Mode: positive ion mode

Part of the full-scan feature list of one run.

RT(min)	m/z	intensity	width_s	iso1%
10.67	149.954	6.7e3	8	-
10.67	73.531	5.2e3	10	-
10.67	280.883	5.1e3	3	-
10.67	273.948	4.8e3	2	-
10.67	184.984	4.3e3	7	-
10.67	61.007	1.0e4	8	-
10.67	189.960	5.1e3	6	-
10.68	169.976	2.9e4	25	-
10.68	156.040	7.4e3	11	-
10.68	331.840	7.2e3	10	-
10.68	56.965	4.5e3	14	-
10.68	275.888	1.6e4	9	-
10.68	239.966	1.4e4	9	-
10.68	392.815	1.2e4	8	-
10.68	288.920	9.4e3	7	-
10.68	176.970	8.5e3	14	-
10.68	248.897	7.1e3	2	-
10.69	219.896	3.0e4	10	-
10.69	271.916	2.5e4	7	-
10.69	123.039	1.7e4	15	-
10.69	131.084	9.9e3	9	-
10.69	237.907	6.5e3	8	-
10.69	89.939	4.8e3	16	-
10.69	112.955	2.8e4	14	-
10.70	219.899	3.1e4	3	-
10.70	260.922	2.2e4	9	-
10.70	82.013	7.9e3	14	-
10.70	325.869	4.7e3	11	-
10.70	257.975	4.2e3	10	-
10.71	167.011	2.3e4	16	-
10.71	297.875	8.9e3	10	-
10.71	244.946	5.6e3	10	-
10.71	273.951	6.4e3	5	-
10.72	236.939	1.1e4	27	-
10.72	167.548	4.6e3	16	-
10.72	154.002	4.6e3	14	-
10.72	218.151	4.3e3	2	-
10.72	272.933	7.5e3	8	-
10.72	248.897	5.5e3	3	-
10.73	165.045	4.5e3	13	-
10.74	208.942	3.2e4	15	-
10.74	218.148	4.9e3	2	-
10.74	199.187	4.7e3	48	-
10.74	168.023	4.6e3	14	-
10.75	171.992	1.5e4	21	-
10.75	273.951	5.9e3	5	-
10.75	148.975	6.4e3	15	-
10.76	218.151	5.1e3	3	-
10.77	198.183	3.4e4	23	-
10.78	302.926	7.9e3	16	-
10.80	218.974	1.4e4	21	-
10.80	146.977	1.1e4	15	-
10.81	239.966	4.8e3	6	-
10.81	218.148	5.0e3	3	-
10.83	98.511	7.2e3	23	-
10.85	234.946	6.0e3	5	-
10.86	199.974	4.3e3	25	-
10.87	318.897	8.8e3	23	-
10.87	261.898	5.0e3	9	-
10.88	277.870	4.5e3	5	-
10.89	298.039	4.7e3	6	-
10.90	248.900	5.6e3	22	-
10.90	166.469	4.3e3	24	-
10.91	323.878	5.1e3	30	-
10.91	258.883	1.0e4	5	-
10.91	145.955	5.8e3	30	-
10.92	271.916	2.2e4	36	-
10.92	334.868	6.3e3	10	-
10.92	195.958	5.3e3	16	-
10.92	259.892	9.2e3	14	-
10.94	234.946	7.1e3	20	-
10.94	277.870	4.5e3	4	-
10.94	298.045	4.4e3	3	-
10.95	114.965	1.2e4	41	-
10.95	276.895	9.5e3	37	-
10.95	295.881	4.2e3	13	-
10.96	336.908	4.1e3	23	-
10.96	111.969	1.2e4	27	-
10.98	218.151	7.7e3	9	-
10.98	277.867	4.4e3	4	-
10.99	129.950	6.3e3	3	-
10.99	155.988	4.7e3	10	-
11.00	88.952	2.6e4	1	-
11.00	198.940	1.8e4	2	-
11.00	77.037	1.1e4	2	-
11.00	88.021	1.0e4	1	-
11.00	350.835	9.9e3	2	-
11.00	131.084	9.8e3	2	-
11.00	100.110	8.8e3	2	-
11.00	280.094	5.9e3	1	-
11.00	192.940	4.2e3	3	-
11.01	287.888	2.0e4	25	-
11.01	307.904	5.9e3	45	-
11.01	200.995	1.1e4	32	-
11.01	295.878	4.5e3	18	-
11.02	298.039	5.3e3	5	-
11.03	219.896	6.3e3	27	-
11.03	295.883	4.2e3	3	-
11.07	261.898	5.3e3	5	-
11.08	305.900	5.2e3	24	-
11.08	142.079	1.0e4	22	-
11.10	298.042	5.7e3	4	-
11.10	261.895	4.9e3	3	-
11.12	97.968	1.9e4	9	-
11.15	218.977	6.2e3	2	-
11.15	155.975	4.2e3	8	-
11.16	355.038	4.8e3	15	-
11.17	260.922	4.9e3	7	-
11.18	218.151	1.1e4	9	15
11.18	236.939	8.2e3	13	-
11.18	218.974	5.9e3	9	-
11.20	260.925	4.3e3	3	-
11.22	248.900	4.4e3	7	-
11.24	355.041	4.1e3	16	-
11.25	298.040	6.7e3	10	-
11.25	258.887	4.4e3	3	-
11.26	276.899	5.2e3	6	-
11.26	259.895	4.7e3	3	-
11.27	260.925	4.4e3	5	-
11.28	261.895	4.3e3	3	-
11.34	142.976	1.1e4	4	-
11.42	290.944	5.1e3	10	-
11.43	236.939	6.9e3	23	-
11.48	257.975	4.5e3	3	-
11.49	220.023	4.4e3	23	-
11.49	218.977	4.1e3	3	-
11.50	88.952	2.2e4	1	-
11.50	77.037	1.7e4	1	-
11.50	198.939	1.6e4	1	-
11.50	100.111	1.2e4	2	-
11.50	88.022	1.1e4	1	-
11.50	231.908	8.7e3	5	-
11.50	368.846	6.6e3	2	-
11.50	192.941	4.3e3	3	-
11.53	165.045	5.3e3	37	-
11.53	219.896	4.3e3	3	-
11.55	156.040	6.2e3	21	-
11.55	231.904	4.3e3	7	-
11.56	257.975	4.9e3	8	-
11.62	273.951	1.3e4	53	-
11.63	220.023	4.6e3	14	-
11.64	156.044	5.5e3	3	19
11.67	231.904	4.3e3	3	-
11.73	237.074	4.4e3	31	-
11.76	257.975	5.2e3	5	-
11.77	232.927	5.5e3	3	-
11.81	236.939	5.8e3	2	-
11.85	279.092	5.2e3	6	-
11.86	158.026	2.9e4	79	-
11.86	231.904	4.8e3	3	-
11.92	273.951	1.2e4	4	-
11.93	231.907	5.0e3	7	-
11.95	231.904	4.7e3	3	-
